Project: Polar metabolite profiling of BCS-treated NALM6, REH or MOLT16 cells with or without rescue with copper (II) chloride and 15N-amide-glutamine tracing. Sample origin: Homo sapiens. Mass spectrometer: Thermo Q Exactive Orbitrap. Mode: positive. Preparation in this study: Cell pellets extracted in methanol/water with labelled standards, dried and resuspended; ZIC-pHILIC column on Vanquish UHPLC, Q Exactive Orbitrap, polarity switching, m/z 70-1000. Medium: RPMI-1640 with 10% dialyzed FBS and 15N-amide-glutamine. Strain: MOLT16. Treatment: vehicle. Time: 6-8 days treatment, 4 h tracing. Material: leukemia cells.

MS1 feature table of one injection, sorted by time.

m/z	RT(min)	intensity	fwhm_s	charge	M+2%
243.049	5.86	1.2e5	22	-	-
261.060	5.86	1.1e5	51	-	-
382.015	5.86	9.8e4	32	-	-
537.193	5.86	8.9e4	48	-	-
367.004	5.89	7.8e5	54	-	-
162.076	5.89	5.9e5	25	-	-
560.045	5.89	2.7e5	14	-	-
339.025	5.89	2.5e5	61	-	-
348.993	5.89	2.1e5	67	-	-
153.042	5.89	2.0e5	32	-	-
130.061	5.89	1.9e5	68	-	-
140.017	5.89	1.9e5	35	-	-
289.072	5.89	1.6e5	26	-	-
150.001	5.89	1.6e5	36	-	-
381.991	5.89	1.3e5	17	-	-
232.101	5.89	1.2e5	35	-	-
567.062	5.89	1.1e5	22	-	-
406.014	5.89	1.0e5	61	-	-
172.116	5.89	9.8e4	83	-	-
165.996	5.89	8.9e4	41	-	-
191.028	5.89	8.7e4	29	-	-
180.146	5.89	8.0e4	25	-	-
204.087	5.91	8.3e5	84	1	-
362.079	5.91	2.8e5	51	1	-
173.056	5.91	2.2e5	39	-	-
150.058	5.91	1.9e5	7	-	-
720.586	5.91	1.4e5	54	-	-
778.966	5.91	1.4e5	22	-	-
679.005	5.91	1.1e5	68	-	-
119.090	5.91	9.6e4	25	-	-
733.554	5.91	8.4e4	32	-	-
284.041	5.91	8.2e4	67	-	-
336.023	5.93	3.3e5	67	-	-
269.076	5.93	2.4e5	29	-	-
461.207	5.93	9.8e4	41	-	-
347.096	5.93	9.3e4	17	-	-
321.015	5.93	9.2e4	55	-	-
231.097	5.96	9.4e5	46	-	-
335.014	5.96	3.7e5	60	-	-
352.017	5.96	3.2e5	33	-	-
789.615	5.96	2.3e5	57	-	-
302.988	5.96	1.3e5	38	-	-
368.008	5.96	1.3e5	52	-	-
233.113	5.96	1.1e5	45	-	-
681.478	5.96	1.1e5	64	-	-
320.022	5.98	1.3e5	65	-	-
787.598	5.98	1.2e5	58	-	-
283.037	6.01	6.6e5	65	-	-
353.005	6.01	1.3e5	38	-	-
225.087	6.03	3.7e5	25	-	-
277.102	6.03	2.1e5	19	-	-
116.071	6.03	9.5e4	35	-	-
199.984	6.03	9.2e4	28	-	-
181.097	6.03	8.1e4	30	-	-
760.578	6.05	9.0e5	83	-	-
245.113	6.05	9.3e4	23	-	-
169.015	6.08	1.2e5	75	-	-
810.596	6.08	1.2e5	80	1	-
369.091	6.08	9.7e4	20	-	-
502.244	6.08	8.6e4	87	-	-
735.570	6.08	8.4e4	51	-	-
786.596	6.10	2.1e5	54	-	-
164.092	6.10	1.9e5	23	-	-
762.587	6.10	1.7e5	65	-	-
304.050	6.10	1.2e5	43	-	-
170.007	6.10	9.4e4	30	-	-
391.106	6.10	8.8e4	22	-	-
450.933	6.13	3.4e5	28	-	-
275.123	6.13	1.7e5	49	-	-
209.092	6.13	1.6e5	25	-	-
143.034	6.13	1.4e5	39	-	-
209.154	6.13	9.7e4	64	-	-
190.071	6.15	6.9e5	33	1	-
206.101	6.15	3.4e5	25	-	-
195.123	6.15	2.4e5	210	-	-
186.096	6.15	2.1e5	30	-	-
732.551	6.15	1.9e5	58	-	-
331.112	6.15	1.6e5	96	-	-
125.023	6.15	1.5e5	32	-	-
296.096	6.15	1.4e5	93	-	-
293.040	6.15	8.8e4	39	-	-
142.123	6.15	8.0e4	73	-	-
548.011	6.18	2.1e5	19	-	-
146.060	6.18	1.8e5	22	-	-
299.122	6.18	1.7e5	26	-	-
270.315	6.18	1.1e5	80	-	-
317.133	6.18	1.1e5	17	-	-
151.058	6.18	1.1e5	13	-	-
272.123	6.18	1.0e5	46	-	-
161.064	6.18	9.6e4	36	-	-
173.045	6.18	9.6e4	26	-	-
202.083	6.18	8.6e4	13	-	-
118.065	6.20	1.7e5	30	-	-
159.092	6.20	1.6e5	20	-	-
144.081	6.20	1.4e5	26	-	-
176.092	6.20	1.3e5	33	-	-
237.164	6.20	8.7e4	41	-	-
208.170	6.20	8.4e4	58	-	-
300.064	6.20	8.2e4	41	-	-
229.199	6.22	1.4e5	79	-	-
155.045	6.22	8.6e4	19	-	-
290.058	6.22	7.9e4	23	-	-
113.023	6.25	9.7e5	29	-	-
107.066	6.25	1.6e5	22	-	-
156.078	6.25	1.2e5	20	-	-
132.081	6.25	8.7e4	16	-	-
797.620	6.25	8.1e4	51	-	-
556.030	6.27	5.5e5	26	1	-
140.045	6.27	3.7e5	22	-	-
680.474	6.27	1.9e5	70	-	-
320.068	6.27	1.5e5	42	-	-
198.186	6.27	1.3e5	105	-	-
768.583	6.27	1.1e5	76	-	-
151.058	6.27	1.0e5	15	-	-
498.027	6.27	9.6e4	36	-	-
308.096	6.27	8.6e4	51	-	-
104.053	6.30	7.3e5	22	-	-
137.045	6.30	4.6e5	20	-	-
74.060	6.30	2.3e5	58	-	-
157.072	6.30	1.9e5	22	-	-
102.051	6.30	1.2e5	36	-	-
912.007	6.30	1.1e5	29	-	-
747.607	6.30	1.1e5	58	-	-
259.020	6.30	8.9e4	12	-	-
391.043	6.30	8.3e4	15	-	-
217.082	6.32	7.3e5	42	-	-
131.082	6.32	6.7e5	65	-	-
283.091	6.32	3.0e5	23	-	-
501.002	6.32	1.0e5	57	-	-
85.028	6.32	9.4e4	25	-	-
277.074	6.32	7.9e4	35	-	-
338.034	6.34	4.0e5	64	-	-
130.159	6.34	2.5e5	23	-	-
155.075	6.34	1.6e5	23	-	-
664.455	6.34	9.5e4	67	-	-
360.072	6.34	8.5e4	28	-	-
131.034	6.37	2.1e5	36	-	-
218.175	6.37	7.9e4	16	-	-
576.003	6.37	7.9e4	9	-	-
319.064	6.39	9.5e5	44	-	-
138.076	6.39	4.2e5	42	-	-
230.102	6.39	1.1e5	19	-	-
290.268	6.39	9.8e4	77	-	-
143.082	6.42	5.7e5	48	-	-
262.091	6.42	5.4e5	60	1	-
119.082	6.42	4.1e5	53	-	-
129.105	6.42	3.3e5	10	-	-
459.974	6.42	2.4e5	45	-	-
210.061	6.42	2.2e5	32	-	-
486.027	6.42	1.3e5	36	-	-
134.118	6.42	1.2e5	28	-	-
338.088	6.42	1.2e5	35	-	-
175.090	6.42	1.0e5	108	-	-
518.034	6.42	9.4e4	26	-	-
448.232	6.42	8.0e4	32	-	-
317.096	6.44	4.4e5	34	1	-
410.072	6.44	4.3e5	7	-	-
196.061	6.44	2.5e5	77	-	-
337.103	6.44	1.2e5	54	-	-
302.066	6.44	1.1e5	20	-	-
233.076	6.47	6.6e5	50	-	-
428.082	6.47	5.5e5	7	-	-
189.087	6.47	4.2e5	34	-	-
320.077	6.47	3.0e5	32	-	-
294.081	6.47	1.8e5	23	-	-
198.149	6.47	9.0e4	88	-	-
216.069	6.47	9.0e4	86	-	-
103.052	6.47	8.0e4	32	-	-
123.055	6.49	3.0e5	26	-	-
199.072	6.49	1.6e5	42	-	-
691.991	6.49	1.5e5	39	-	-
182.068	6.49	8.9e4	16	-	-
72.044	6.51	3.7e5	48	-	-
194.085	6.51	1.1e5	55	-	-
102.059	6.54	1.3e5	23	-	-
246.108	6.54	1.1e5	19	-	-
120.070	6.54	9.4e4	16	-	-
102.091	6.54	9.4e4	67	-	-
212.056	6.56	5.0e5	31	-	-
214.071	6.59	9.2e5	37	1	-
230.066	6.59	3.6e5	45	-	-
418.947	6.59	1.3e5	48	-	-
276.195	6.59	1.2e5	92	-	-
349.123	6.59	1.2e5	48	-	-
194.045	6.61	1.0e5	44	-	-
199.984	6.64	9.4e4	12	-	-
90.547	6.66	2.8e5	84	-	-
561.073	6.66	1.6e5	34	-	-
258.060	6.66	1.5e5	35	-	-
304.050	6.66	1.1e5	37	-	-
831.908	6.66	8.6e4	20	1	-
215.066	6.68	8.9e5	84	-	-
152.057	6.68	5.6e5	18	-	-
380.090	6.68	2.1e5	25	-	-
457.303	6.68	8.7e4	66	-	-
146.045	6.71	8.8e5	19	-	-
232.094	6.71	2.7e5	47	-	-
128.034	6.71	2.2e5	22	-	-
180.051	6.71	1.3e5	18	-	-
114.055	6.71	1.2e5	82	-	-
